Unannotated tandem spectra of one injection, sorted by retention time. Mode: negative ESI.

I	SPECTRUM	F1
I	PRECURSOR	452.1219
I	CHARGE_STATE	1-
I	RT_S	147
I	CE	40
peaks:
61.9010 (2);
91.9141 (7);
122.8883 (7);
130.0875 (3);
132.0129 (4);
177.0036 (2);
177.9302 (3);
201.0715 (33);
202.0565 (2);
202.0788 (80);
202.9784 (3);
203.0869 (100);
220.9940 (7);
221.9945 (6);
276.0365 (4);
277.0371 (6);
320.0260 (3);
321.0290 (4)

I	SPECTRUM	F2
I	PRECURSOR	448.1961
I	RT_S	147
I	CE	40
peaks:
84.9470 (2);
102.9337 (4);
130.0875 (28);
130.8322 (2);
168.0067 (2);
170.0235 (2);
201.0718 (31);
202.0788 (100);
203.0520 (2);
203.0867 (96);
273.1120 (6);
317.1008 (13)

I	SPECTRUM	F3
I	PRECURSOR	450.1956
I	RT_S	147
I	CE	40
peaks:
51.9807 (2);
90.9156 (3);
116.9193 (6);
130.0870 (28);
130.9346 (6);
131.0914 (7);
132.0119 (3);
145.9580 (7);
170.1131 (3);
173.9908 (4);
176.0051 (6);
189.0210 (11);
190.0233 (4);
201.0711 (34);
202.0788 (82);
203.0866 (100);
207.0307 (3);
219.9945 (6);
220.9888 (3);
275.0384 (9);
319.0982 (10);
336.1105 (6);
337.1137 (12);
450.1980 (7)

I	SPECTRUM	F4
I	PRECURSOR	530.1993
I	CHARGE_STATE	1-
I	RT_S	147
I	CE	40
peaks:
56.9197 (3);
130.0875 (21);
133.8302 (3);
201.0712 (38);
202.0788 (90);
203.0867 (100);
212.0917 (10);
281.7455 (3);
317.1007 (4);
484.5082 (3)

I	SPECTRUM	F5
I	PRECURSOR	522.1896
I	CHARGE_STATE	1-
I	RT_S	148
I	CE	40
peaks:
75.0917 (3);
85.9447 (6);
130.0875 (9);
189.0207 (5);
201.0712 (35);
202.0788 (85);
202.1027 (5);
203.0864 (100);
213.9949 (6);
215.0018 (6);
215.0251 (6);
216.0112 (7);
259.9982 (4);
391.0952 (50)

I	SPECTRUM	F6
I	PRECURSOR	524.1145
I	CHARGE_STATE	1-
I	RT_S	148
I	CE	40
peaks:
91.9138 (8);
117.9168 (6);
132.0121 (3);
146.9557 (3);
163.9221 (3);
201.0714 (27);
202.0788 (86);
203.0862 (100);
220.9930 (10);
247.9822 (3);
276.0349 (6);
293.9871 (3);
306.9566 (2);
320.0253 (6);
349.0305 (10);
393.0237 (3)

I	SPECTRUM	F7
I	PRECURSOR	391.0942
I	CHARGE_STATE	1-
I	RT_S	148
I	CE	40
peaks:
85.9449 (8);
157.0770 (3);
201.0715 (30);
202.0788 (90);
203.0865 (100);
213.9973 (5);
216.0107 (8);
318.6655 (3);
391.0948 (12)

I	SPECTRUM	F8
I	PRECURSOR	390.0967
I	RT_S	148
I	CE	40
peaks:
84.9468 (5);
89.8657 (2);
125.8754 (5);
130.0875 (5);
131.8218 (2);
201.0714 (37);
202.0788 (85);
203.0307 (3);
203.0866 (100);
210.9819 (3);
212.9976 (13);
213.0202 (2);
215.0142 (3);
231.0068 (2);
241.0078 (3);
261.0192 (6);
298.0878 (3);
300.1021 (2);
344.0915 (9);
390.0978 (4)

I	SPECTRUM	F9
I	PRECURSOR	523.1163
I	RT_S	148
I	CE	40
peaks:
130.0877 (7);
201.0714 (30);
202.0788 (82);
203.0511 (4);
203.0865 (100);
214.9947 (4);
245.0237 (3);
359.1508 (3);
391.0954 (5);
392.0984 (19)

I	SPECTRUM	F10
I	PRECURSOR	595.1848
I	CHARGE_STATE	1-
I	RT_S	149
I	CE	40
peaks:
85.9447 (5);
116.0498 (3);
120.9391 (3);
201.0715 (36);
202.0788 (87);
202.9792 (3);
203.0862 (100);
203.1105 (5);
213.9961 (5);
216.0100 (6);
391.0965 (16);
464.0908 (14)

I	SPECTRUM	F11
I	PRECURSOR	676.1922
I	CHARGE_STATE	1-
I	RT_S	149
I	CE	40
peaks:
53.0622 (2);
67.8817 (2);
87.0711 (3);
111.1231 (2);
130.0663 (3);
201.0715 (33);
202.0788 (89);
203.0520 (3);
203.0864 (100);
213.7596 (2);
391.0934 (5);
398.7263 (3);
464.0919 (3);
552.2855 (3);
607.1422 (3)

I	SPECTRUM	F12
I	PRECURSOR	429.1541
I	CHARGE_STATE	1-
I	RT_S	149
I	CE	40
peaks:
74.0251 (2);
116.0509 (8);
117.0542 (5);
121.9035 (3);
125.8749 (15);
126.8725 (3);
161.0107 (3);
197.0932 (3);
201.0717 (35);
202.0788 (84);
203.0860 (100);
204.0863 (9);
225.0655 (4);
226.0683 (6);
337.9283 (2);
346.1194 (3)

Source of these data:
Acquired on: Thermo Orbitrap Exploris 120
Sample: run type: pooled QC; material: Colon; chromatography: HILIC; Atlantis Premier BEH Z-HILIC Column (2.1 × 100 mm, 1.7 μm)
Data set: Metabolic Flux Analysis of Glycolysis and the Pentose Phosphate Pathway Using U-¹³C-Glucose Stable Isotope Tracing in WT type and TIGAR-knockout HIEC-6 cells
